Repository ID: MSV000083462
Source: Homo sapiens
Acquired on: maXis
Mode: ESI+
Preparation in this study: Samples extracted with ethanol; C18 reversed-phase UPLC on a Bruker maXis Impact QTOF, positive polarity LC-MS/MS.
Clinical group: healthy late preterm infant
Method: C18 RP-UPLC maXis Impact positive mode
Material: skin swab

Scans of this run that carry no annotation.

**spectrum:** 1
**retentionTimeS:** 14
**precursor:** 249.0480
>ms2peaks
101.009 / 40
102.009 / 6
113.008 / 13
119.019 / 61
129.004 / 49
131.018 / 30
132.021 / 8
133.036 / 7
137.029 / 28
138.022 / 5
143.020 / 25
145.017 / 8
147.015 / 100
148.014 / 12
149.015 / 14
155.020 / 27
157.033 / 10
159.013 / 9
161.030 / 36
163.027 / 11
167.023 / 6
171.014 / 18
173.031 / 44
174.033 / 7
175.025 / 7
177.024 / 16
185.029 / 11
189.021 / 10

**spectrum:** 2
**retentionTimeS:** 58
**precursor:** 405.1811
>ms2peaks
181.057 / 5
199.065 / 28
217.076 / 100
218.081 / 8
219.067 / 3
227.060 / 9
233.079 / 3
235.085 / 35
245.070 / 81
246.074 / 7
263.080 / 36
341.161 / 5

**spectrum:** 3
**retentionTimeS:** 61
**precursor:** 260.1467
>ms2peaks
107.086 / 11
118.045 / 22
125.092 / 17
127.045 / 13
144.061 / 15
144.994 / 17
171.086 / 100
173.047 / 12
180.090 / 31
199.065 / 23
215.023 / 12
217.076 / 50

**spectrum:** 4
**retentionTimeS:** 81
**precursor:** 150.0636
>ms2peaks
77.040 / 10
95.050 / 21
105.034 / 100
106.036 / 5

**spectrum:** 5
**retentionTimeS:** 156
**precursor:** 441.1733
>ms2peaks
185.045 / 6
201.039 / 5
233.079 / 38
241.139 / 5
251.128 / 5
252.130 / 6
279.116 / 5
441.173 / 100

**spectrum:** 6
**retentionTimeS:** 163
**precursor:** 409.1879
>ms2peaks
391.195 / 44
392.199 / 6
407.120 / 4
407.192 / 17
409.187 / 100

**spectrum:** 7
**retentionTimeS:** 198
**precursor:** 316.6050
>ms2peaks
105.034 / 33
110.975 / 4
149.060 / 100
150.063 / 14
151.038 / 6
167.067 / 7
181.049 / 4
233.078 / 4
249.114 / 5

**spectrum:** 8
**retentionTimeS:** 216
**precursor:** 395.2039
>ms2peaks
151.043 / 8
181.082 / 5
207.053 / 6
245.073 / 7
377.193 / 7
393.189 / 24
395.205 / 100

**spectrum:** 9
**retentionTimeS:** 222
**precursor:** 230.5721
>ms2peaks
77.039 / 5
95.048 / 9
105.033 / 100
106.037 / 10
117.001 / 4
149.059 / 56
150.063 / 8
160.991 / 17
163.028 / 7
179.002 / 40
180.005 / 4
181.038 / 4
197.013 / 67
198.014 / 7
215.023 / 95
216.026 / 9

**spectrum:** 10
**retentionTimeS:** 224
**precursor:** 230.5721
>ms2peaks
77.038 / 7
95.048 / 12
105.033 / 100
106.037 / 10
116.999 / 4
119.001 / 4
145.018 / 3
149.060 / 54
150.063 / 8
160.991 / 18
163.028 / 7
179.002 / 40
180.005 / 3
181.037 / 4
197.012 / 72
198.017 / 8
215.023 / 95
216.026 / 9

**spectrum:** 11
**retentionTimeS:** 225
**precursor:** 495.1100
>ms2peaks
151.039 / 11
160.993 / 4
179.002 / 16
181.049 / 10
197.013 / 21
215.023 / 39
233.035 / 4
249.044 / 9
261.127 / 3
267.055 / 64
268.059 / 6
279.138 / 9
283.152 / 11
285.025 / 11
285.065 / 100
286.070 / 16
287.016 / 4
289.139 / 6
297.149 / 8
303.032 / 44
304.033 / 5
305.028 / 14
459.131 / 4

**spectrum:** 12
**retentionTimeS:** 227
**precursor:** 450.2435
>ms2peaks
89.059 / 9
105.033 / 8
133.086 / 9
144.074 / 4
149.061 / 14
163.080 / 4
177.114 / 4
230.070 / 12
233.076 / 17
235.086 / 3
267.055 / 6
277.095 / 3
285.064 / 5
393.227 / 3
425.217 / 5
447.235 / 26
447.737 / 25
448.237 / 6
450.244 / 100
